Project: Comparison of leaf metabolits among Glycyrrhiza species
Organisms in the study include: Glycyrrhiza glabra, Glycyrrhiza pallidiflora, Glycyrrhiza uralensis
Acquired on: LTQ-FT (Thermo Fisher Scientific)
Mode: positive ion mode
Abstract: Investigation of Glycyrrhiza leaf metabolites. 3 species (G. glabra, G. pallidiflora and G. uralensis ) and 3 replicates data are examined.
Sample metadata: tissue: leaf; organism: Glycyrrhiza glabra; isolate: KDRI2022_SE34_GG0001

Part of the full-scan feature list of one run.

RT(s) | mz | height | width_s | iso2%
610 | 376.038 | 1.1e5 | 32 | -
611 | 235.181 | 4.4e4 | 6 | -
618 | 309.998 | 3.5e4 | 29 | -
624 | 235.181 | 5.4e4 | 18 | -
624 | 380.032 | 3.4e4 | 20 | -
628 | 376.038 | 1.2e5 | 42 | -
640 | 380.032 | 3.3e4 | 24 | -
644 | 235.181 | 5.2e4 | 53 | -
650 | 235.181 | 4.3e4 | 6 | -
659 | 235.181 | 5.0e4 | 4 | -
667 | 235.181 | 5.0e4 | 6 | -
670 | 309.998 | 2.9e4 | 35 | -
679 | 380.032 | 3.5e4 | 11 | 13
693 | 235.181 | 5.7e4 | 23 | -
697 | 376.038 | 1.3e5 | 52 | -
697 | 376.029 | 2.8e4 | 97 | -
702 | 235.181 | 4.9e4 | 6 | -
705 | 235.181 | 5.4e4 | 15 | -
709 | 380.032 | 3.0e4 | 9 | -
719 | 380.032 | 3.6e4 | 20 | -
720 | 308.001 | 3.8e4 | 68 | -
720 | 289.092 | 2.5e4 | 14 | -
722 | 599.159 | 4.6e4 | 9 | -
722 | 311.074 | 2.7e4 | 14 | -
722 | 563.092 | 2.4e4 | 12 | -
737 | 309.998 | 3.4e4 | 57 | -
737 | 380.032 | 3.3e4 | 6 | -
742 | 380.032 | 3.5e4 | 14 | -
756 | 376.038 | 1.3e5 | 52 | -
756 | 380.032 | 4.0e4 | 11 | -
775 | 380.032 | 3.6e4 | 7 | -
779 | 235.181 | 6.1e4 | 76 | -
796 | 671.201 | 3.9e4 | 9 | -
796 | 666.246 | 2.7e4 | 8 | -
799 | 383.145 | 3.0e4 | 21 | -
800 | 235.181 | 5.2e4 | 6 | -
805 | 309.999 | 2.4e4 | 12 | -
811 | 275.110 | 2.4e4 | 12 | -
812 | 321.601 | 4.9e4 | 6 | -
812 | 321.096 | 2.5e4 | 11 | -
814 | 235.180 | 6.1e4 | 12 | -
814 | 321.092 | 4.7e4 | 9 | -
814 | 641.164 | 4.5e4 | 9 | 6
814 | 641.180 | 3.9e4 | 8 | 46
814 | 663.173 | 3.8e4 | 11 | -
815 | 284.099 | 8.0e4 | 9 | -
815 | 284.094 | 2.8e4 | 9 | -
815 | 284.097 | 2.5e4 | 9 | -
822 | 235.181 | 6.4e4 | 24 | -
822 | 380.032 | 4.0e4 | 47 | -
822 | 377.042 | 2.5e4 | 38 | -
823 | 353.084 | 2.8e4 | 21 | -
824 | 348.129 | 4.0e4 | 12 | -
827 | 383.145 | 8.9e4 | 10 | -
836 | 282.155 | 4.0e4 | 10 | -
836 | 287.110 | 3.9e4 | 10 | -
836 | 380.032 | 3.5e4 | 12 | -
839 | 377.042 | 2.5e4 | 24 | -
841 | 309.998 | 4.1e4 | 39 | -
853 | 348.129 | 7.2e4 | 13 | -
853 | 353.084 | 5.4e4 | 12 | -
855 | 235.181 | 5.4e4 | 10 | -
861 | 376.038 | 1.3e5 | 118 | 90
861 | 235.181 | 6.7e4 | 32 | -
861 | 380.032 | 4.0e4 | 32 | -
863 | 463.106 | 2.8e4 | 9 | -
863 | 243.048 | 2.4e4 | 13 | -
879 | 380.032 | 4.0e4 | 10 | -
882 | 235.181 | 6.4e4 | 63 | -
883 | 308.001 | 4.4e4 | 94 | -
885 | 377.042 | 2.6e4 | 28 | -
888 | 309.998 | 3.6e4 | 26 | -
889 | 235.181 | 6.0e4 | 6 | -
891 | 611.140 | 2.8e4 | 35 | -
905 | 380.032 | 3.5e4 | 7 | -
906 | 235.181 | 7.1e4 | 6 | -
911 | 376.038 | 1.4e5 | 32 | -
912 | 333.116 | 3.5e4 | 13 | -
912 | 328.160 | 2.7e4 | 7 | -
922 | 235.181 | 6.0e4 | 7 | -
922 | 287.110 | 5.0e4 | 13 | -
922 | 282.155 | 3.7e4 | 13 | -
927 | 611.140 | 6.0e4 | 12 | -
928 | 377.042 | 2.9e4 | 22 | -
930 | 235.181 | 5.7e4 | 9 | -
930 | 309.998 | 3.7e4 | 16 | 28
933 | 289.126 | 4.4e4 | 13 | -
935 | 235.180 | 6.4e4 | 13 | -
944 | 347.131 | 5.1e4 | 12 | -
944 | 380.032 | 4.1e4 | 35 | -
956 | 342.176 | 5.6e4 | 19 | -
957 | 347.131 | 7.7e4 | 14 | -
957 | 325.149 | 3.1e4 | 12 | -
959 | 235.181 | 6.0e4 | 6 | -
960 | 342.176 | 4.6e4 | 5 | -
960 | 377.042 | 2.7e4 | 18 | -
968 | 380.032 | 3.7e4 | 14 | -
968 | 377.042 | 2.8e4 | 9 | -
970 | 235.181 | 6.9e4 | 6 | -
977 | 380.032 | 3.8e4 | 9 | -
